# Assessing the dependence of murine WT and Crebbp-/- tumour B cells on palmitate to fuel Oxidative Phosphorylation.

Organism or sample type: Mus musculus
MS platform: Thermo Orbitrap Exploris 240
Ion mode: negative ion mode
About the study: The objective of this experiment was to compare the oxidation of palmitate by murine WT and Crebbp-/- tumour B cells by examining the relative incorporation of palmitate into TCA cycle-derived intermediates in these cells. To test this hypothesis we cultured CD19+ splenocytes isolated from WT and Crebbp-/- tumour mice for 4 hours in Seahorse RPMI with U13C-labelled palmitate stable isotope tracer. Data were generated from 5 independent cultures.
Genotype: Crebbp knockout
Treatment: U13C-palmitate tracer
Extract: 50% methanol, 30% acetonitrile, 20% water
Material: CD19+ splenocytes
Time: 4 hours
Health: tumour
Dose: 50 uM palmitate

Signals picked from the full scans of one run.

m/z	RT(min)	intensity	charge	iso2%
173.958	12.59	1.4e5	-	-
174.955	12.59	8.9e4	-	-
331.010	12.59	4.5e4	-	-
335.026	12.59	4.4e4	-	-
391.180	12.59	4.3e4	-	-
156.078	12.59	4.3e4	-	-
174.101	12.59	4.1e4	-	-
444.199	12.59	3.8e4	-	-
381.203	12.61	9.0e4	-	-
117.929	12.64	2.8e5	-	-
114.934	12.64	1.2e5	-	-
118.918	12.64	8.6e4	-	-
96.977	12.65	8.9e4	-	-
165.058	12.70	8.3e4	1	-
293.176	12.83	5.3e4	-	-
193.026	12.86	3.1e5	-	-
80.965	12.91	7.1e5	-	-
117.929	12.94	1.7e5	-	-
114.934	12.94	7.2e4	-	-
118.927	12.94	4.2e4	-	-
272.883	12.96	5.2e5	-	-
192.911	12.96	2.3e5	-	-
273.883	12.96	1.2e5	-	-
196.903	12.96	8.0e4	-	-
196.905	12.96	6.0e4	-	-
94.980	12.99	5.7e4	-	-
239.140	13.02	2.0e5	-	-
73.030	13.11	4.1e5	-	-
240.022	13.15	5.4e4	-	-
272.883	13.20	3.8e5	-	-
192.911	13.20	1.8e5	-	-
196.903	13.20	7.5e4	-	-
273.883	13.20	7.4e4	-	-
266.038	13.22	4.5e4	-	-
162.960	13.24	7.7e4	-	-
355.098	13.25	3.8e4	-	-
91.022	13.30	4.7e5	-	-
162.960	13.32	8.4e4	-	-
73.030	13.33	4.1e5	-	-
312.904	13.33	4.0e4	-	-
305.994	13.35	6.6e4	-	-
195.906	13.37	4.0e5	-	-
272.883	13.37	3.0e5	-	-
192.911	13.37	1.3e5	-	-
273.883	13.37	6.3e4	-	-
117.929	13.42	1.9e5	-	-
114.934	13.42	8.3e4	-	-
250.037	13.45	7.7e4	-	-
162.960	13.50	8.2e4	-	-
73.030	13.53	4.1e5	-	-
165.058	13.58	8.1e4	-	-
90.971	13.59	3.6e5	-	-
73.030	13.64	4.1e5	-	-
406.902	13.66	1.4e5	-	-
268.071	13.71	4.4e4	-	-
408.891	13.74	4.4e4	-	-
162.960	13.84	9.2e4	-	-
74.994	13.85	7.1e4	-	-
272.883	13.87	2.7e5	-	-
192.912	13.87	1.4e5	-	-
273.883	13.87	5.0e4	-	-
196.910	13.87	4.1e4	-	-
165.058	13.93	7.9e4	1	-
73.030	13.95	4.1e5	-	-
162.960	13.98	8.8e4	-	-
272.883	14.05	4.1e5	-	-
192.911	14.05	2.5e5	-	-
117.929	14.05	2.4e5	-	-
196.903	14.05	1.2e5	-	-
114.934	14.05	1.1e5	-	-
123.946	14.05	1.1e5	-	-
273.883	14.05	9.1e4	-	-
118.927	14.05	6.3e4	-	-
250.948	14.08	2.3e5	-	-
328.925	14.08	1.8e5	-	-
580.258	14.08	1.2e5	-	-
162.960	14.08	1.0e5	-	-
94.993	14.16	3.4e5	-	-
272.883	14.19	2.1e5	-	-
154.960	14.21	5.5e4	-	-
195.906	14.24	3.7e5	1	-
117.929	14.24	1.7e5	-	-
192.911	14.24	1.2e5	-	-
196.903	14.24	5.6e4	-	-
314.886	14.31	8.9e4	-	-
172.970	14.32	1.5e5	-	-
156.943	14.34	1.5e5	-	-
162.960	14.34	1.3e5	-	-
332.896	14.34	4.3e4	-	-
94.993	14.45	3.7e5	-	-
162.960	14.45	1.4e5	-	-
73.030	14.49	4.0e5	-	-
272.883	14.50	1.3e5	-	-
162.960	14.54	1.9e5	-	-
194.952	14.57	1.1e5	-	-
254.919	14.62	1.4e5	-	-
354.878	14.62	6.2e4	-	-
73.030	14.63	4.0e5	-	-
140.966	14.67	3.7e4	-	-
294.911	14.68	6.6e4	-	-
376.860	14.68	4.7e4	-	-
280.873	14.70	4.7e4	-	-
195.906	14.71	4.2e5	-	-
117.929	14.71	3.5e5	-	-
114.934	14.71	1.8e5	-	-
272.883	14.71	1.5e5	-	-
192.911	14.71	1.4e5	-	-
118.918	14.71	9.8e4	-	-
222.915	14.75	2.0e5	-	-
272.019	14.75	9.9e4	-	-
234.945	14.75	6.9e4	-	-
346.845	14.75	3.9e4	-	-
180.958	14.76	7.6e4	-	-
178.934	14.76	3.6e4	-	-
94.993	14.80	3.4e5	-	-
300.917	14.80	5.1e4	-	-
316.894	14.80	4.4e4	-	-
262.907	14.81	2.0e5	-	-
290.029	14.81	7.7e4	-	-
196.936	14.81	6.9e4	-	-
312.011	14.84	2.1e5	-	-
377.983	14.84	1.3e5	-	-
224.916	14.86	1.6e5	-	-
246.930	14.86	7.9e4	-	-
330.880	14.86	7.2e4	-	-
483.947	14.86	6.7e4	-	-
288.887	14.86	3.9e4	-	-
328.879	14.88	1.9e5	-	-
394.851	14.88	1.3e5	-	-
264.908	14.88	1.2e5	-	-
434.843	14.88	1.1e5	-	-
310.878	14.88	9.7e4	-	-
244.906	14.88	9.6e4	-	-
304.901	14.88	7.1e4	-	-
286.922	14.88	4.6e4	-	-
527.973	14.88	4.2e4	-	-
355.878	14.88	3.9e4	-	-
370.873	14.89	1.4e5	-	-
417.975	14.89	1.0e5	-	-
416.842	14.89	9.6e4	-	-
350.870	14.89	9.0e4	-	-
352.894	14.89	5.4e4	-	-
250.921	14.89	4.6e4	-	-
418.866	14.89	4.3e4	-	-
368.872	14.89	4.3e4	-	-
436.844	14.91	1.3e5	-	-
500.815	14.91	8.8e4	-	-
306.922	14.91	7.1e4	-	-
564.791	14.91	6.4e4	-	-
458.826	14.91	6.0e4	-	-
456.834	14.91	5.9e4	-	-
389.870	14.91	5.9e4	-	-
611.956	14.91	5.3e4	-	-
606.779	14.91	4.4e4	-	-
629.904	14.91	3.7e4	-	-
562.799	14.91	3.6e4	-	-
476.837	14.91	3.6e4	-	-
344.877	14.92	1.9e5	-	-
311.891	14.92	1.7e5	-	-
372.893	14.92	1.1e5	-	-
109.041	14.92	9.9e4	-	-
375.869	14.92	9.7e4	-	-
83.025	14.92	9.6e4	-	-
323.883	14.92	7.6e4	-	-
336.889	14.92	7.4e4	-	-
303.903	14.92	7.3e4	-	-
355.872	14.92	6.8e4	-	-
356.885	14.92	6.8e4	-	-
589.912	14.92	6.8e4	-	-
412.886	14.92	5.5e4	-	-
482.829	14.92	5.4e4	-	-
429.847	14.92	5.3e4	-	-
568.813	14.92	5.0e4	-	-
522.806	14.92	4.5e4	-	-
479.820	14.92	3.7e4	-	-
364.873	14.94	1.9e5	-	-
291.895	14.94	1.7e5	-	-
450.841	14.94	1.5e5	-	-
417.855	14.94	1.4e5	1	-
396.861	14.94	1.4e5	-	-
523.820	14.94	1.1e5	-	-
588.794	14.94	8.9e4	-	-
555.807	14.94	8.7e4	-	-
408.854	14.94	8.5e4	-	-
470.837	14.94	7.7e4	-	-
515.831	14.94	7.5e4	-	-
670.755	14.94	7.3e4	-	-
438.865	14.94	6.8e4	-	-
640.779	14.94	5.5e4	-	-
331.894	14.94	5.3e4	-	-
548.818	14.94	5.2e4	-	-
258.909	14.94	5.1e4	-	-
417.862	14.94	4.1e4	-	-
736.749	14.94	3.7e4	-	-
397.859	14.96	1.7e5	-	-
376.865	14.96	1.3e5	-	-
449.843	14.96	1.2e5	-	-
576.802	14.96	1.1e5	1	-
556.806	14.96	1.1e5	-	-
609.788	14.96	1.1e5	-	-
505.834	14.96	9.9e4	-	-
662.770	14.96	9.7e4	-	-
384.876	14.96	8.1e4	-	-
409.867	14.96	8.0e4	-	-
333.899	14.96	7.8e4	-	-
120.972	14.96	7.7e4	-	-
715.753	14.96	7.6e4	-	-
462.849	14.96	7.5e4	-	-
452.852	14.96	7.5e4	-	-
641.776	14.96	7.4e4	-	-
629.784	14.96	7.3e4	-	-
373.885	14.96	6.9e4	-	-
768.735	14.96	6.4e4	-	-
485.838	14.96	6.2e4	-	-
747.740	14.96	5.9e4	-	-
591.803	14.96	5.6e4	-	-
630.784	14.96	5.5e4	-	-
628.770	14.96	5.3e4	-	-
439.863	14.96	5.2e4	-	-
661.772	14.96	5.0e4	-	-
366.884	14.96	4.8e4	-	-
495.834	14.96	4.7e4	-	-
621.795	14.96	4.4e4	-	-
673.765	14.96	4.3e4	-	-
346.888	14.96	4.2e4	-	-
567.801	14.96	4.2e4	-	-
840.698	14.96	4.2e4	-	-
503.824	14.97	1.0e5	-	-
538.820	14.97	9.3e4	-	-
694.758	14.97	9.0e4	-	-
419.866	14.97	8.6e4	-	-
386.880	14.97	7.7e4	-	-
644.785	14.97	7.0e4	-	-
682.766	14.97	6.0e4	-	-
442.853	14.97	5.9e4	-	-
681.434	14.97	4.2e4	-	-
74.025	14.99	1.6e5	-	-
558.817	14.99	7.5e4	-	-
611.799	14.99	6.8e4	-	-
664.781	14.99	5.8e4	-	-
608.790	14.99	5.7e4	-	-
714.753	14.99	5.1e4	-	-
808.061	14.99	4.0e4	-	-
697.767	14.99	3.9e4	-	-
81.046	15.00	5.2e5	-	-
696.777	15.00	2.5e5	-	-
716.756	15.00	6.5e4	-	-
735.748	15.00	6.3e4	-	-
821.718	15.00	5.1e4	-	-
786.735	15.00	4.4e4	-	-
217.066	15.00	4.0e4	-	-
895.701	15.02	6.0e4	-	-
736.798	15.02	5.4e4	-	-
73.030	15.03	5.3e5	-	-
823.410	15.03	8.6e4	-	-
747.422	15.03	4.4e4	-	-
708.771	15.03	4.1e4	-	-
676.112	15.05	8.4e4	-	-
130.061	15.05	6.6e4	-	-
822.722	15.05	5.0e4	-	-
725.108	15.06	8.6e4	-	-
697.106	15.06	7.3e4	-	-
668.785	15.08	9.4e4	-	-
74.962	15.08	9.1e4	-	-
122.025	15.08	8.0e4	-	-
860.381	15.09	2.6e5	-	-
732.427	15.09	1.6e5	3	-
730.784	15.09	1.5e5	-	-
830.736	15.09	1.3e5	-	-
710.116	15.09	9.3e4	-	-
228.925	15.11	5.5e5	-	-
844.719	15.11	5.4e5	1	-
746.755	15.11	2.6e5	-	-
772.746	15.11	2.1e5	-	-
838.391	15.11	2.1e5	-	-
717.446	15.11	1.3e5	-	-
165.058	15.11	1.1e5	-	-
98.967	15.11	1.0e5	-	-
655.790	15.11	9.9e4	-	-
332.901	15.11	9.0e4	-	-
434.843	15.11	8.5e4	-	-
559.829	15.11	7.2e4	-	-
652.814	15.11	6.7e4	-	-
100.004	15.11	6.2e4	-	-
767.413	15.12	5.6e5	-	-
838.056	15.12	5.4e5	-	-
188.937	15.12	5.4e5	-	-
754.417	15.12	3.2e5	-	-
633.294	15.12	2.5e5	2	-
101.989	15.12	2.4e5	-	-
180.926	15.12	2.3e5	-	-
102.990	15.12	1.8e5	-	-
803.070	15.12	1.7e5	3	-
694.806	15.12	1.4e5	-	-
303.909	15.12	1.3e5	-	-
246.898	15.12	1.3e5	-	-
811.761	15.12	1.3e5	-	-
268.963	15.12	1.2e5	-	-
203.987	15.12	1.1e5	-	-
73.726	15.12	1.1e5	-	-
158.944	15.12	8.5e4	-	-
438.865	15.12	7.6e4	-	-
707.770	15.14	5.9e5	-	-
228.924	15.14	5.7e5	-	-
719.262	15.14	4.3e5	1	-
621.815	15.14	3.4e5	-	-
780.762	15.14	3.1e5	-	-
356.904	15.14	3.1e5	-	-
294.892	15.14	2.5e5	-	-
686.276	15.14	2.5e5	-	-
822.752	15.14	2.4e5	-	-
334.909	15.14	2.3e5	-	-
825.393	15.14	2.3e5	-	-
782.076	15.14	2.3e5	-	-
462.868	15.14	2.2e5	-	-
580.312	15.14	2.2e5	2	-
792.241	15.14	2.0e5	2	-
864.718	15.14	1.9e5	-	-
632.806	15.14	1.7e5	-	-
719.095	15.14	1.6e5	3	-
663.806	15.14	1.6e5	-	-
705.797	15.14	1.5e5	-	-
810.070	15.14	1.4e5	-	-
362.891	15.14	1.3e5	-	-
79.863	15.14	1.2e5	-	-
73.976	15.14	1.1e5	-	-
878.709	15.14	1.1e5	-	-
454.876	15.14	1.0e5	-	-
402.883	15.14	9.4e4	-	-
708.272	15.14	8.8e4	-	-
277.925	15.14	8.2e4	-	-
264.908	15.14	8.1e4	-	-
522.863	15.14	8.1e4	-	-
590.815	15.16	6.6e5	-	-
270.942	15.16	5.0e5	-	-
760.752	15.16	5.0e5	1	-
295.405	15.16	5.0e5	-	-
310.935	15.16	4.5e5	-	-
242.948	15.16	4.1e5	-	-
416.899	15.16	3.6e5	-	-
769.771	15.16	2.9e5	-	-
674.797	15.16	2.6e5	-	-
82.975	15.16	2.5e5	-	-
758.779	15.16	2.5e5	-	-
739.258	15.16	2.3e5	2	-
190.955	15.16	2.1e5	-	-
256.927	15.16	2.1e5	-	-
579.824	15.16	1.9e5	-	-
83.724	15.16	1.9e5	-	-
774.749	15.16	1.8e5	-	-
838.725	15.16	1.8e5	-	-
344.877	15.16	1.5e5	-	-
682.124	15.16	1.5e5	-	-
352.862	15.16	1.2e5	-	-
417.855	15.16	1.2e5	-	-
387.878	15.16	1.2e5	-	-
817.732	15.16	1.0e5	-	-
789.780	15.16	9.2e4	-	-
90.019	15.16	8.5e4	-	-
70.311	15.16	8.3e4	-	-
468.855	15.16	7.7e4	-	-
176.976	15.17	6.5e5	-	-
643.797	15.17	5.2e5	-	-
696.780	15.17	5.2e5	-	-
749.761	15.17	5.0e5	1	-
376.907	15.17	3.7e5	-	-
873.378	15.17	3.5e5	-	-
716.788	15.17	3.2e5	-	-
833.743	15.17	3.1e5	-	-
182.989	15.17	2.9e5	-	-
760.094	15.17	2.7e5	-	-
747.789	15.17	2.7e5	-	-
431.868	15.17	2.6e5	-	-
704.106	15.17	2.5e5	-	-
526.841	15.17	2.4e5	-	-
855.725	15.17	2.4e5	-	-
800.770	15.17	2.1e5	-	-
816.083	15.17	2.1e5	-	-
648.118	15.17	1.9e5	-	-
226.929	15.17	1.9e5	-	-
354.892	15.17	1.8e5	-	-
100.218	15.17	1.8e5	-	-
335.398	15.17	1.7e5	-	-
93.001	15.17	1.6e5	-	-
773.434	15.17	1.3e5	-	-
224.916	15.17	1.3e5	-	-
697.441	15.17	1.3e5	-	-
652.815	15.17	1.3e5	-	-
282.940	15.17	1.3e5	-	-
348.912	15.17	1.2e5	-	-
692.782	15.17	1.2e5	-	-
372.893	15.17	1.1e5	-	-
674.780	15.17	1.1e5	-	-
473.859	15.17	9.9e4	-	-
352.946	15.17	9.7e4	-	-
436.844	15.17	9.2e4	-	-
388.887	15.17	9.1e4	-	-
86.972	15.17	8.7e4	-	-
147.963	15.17	8.3e4	-	-
478.858	15.17	8.3e4	-	-
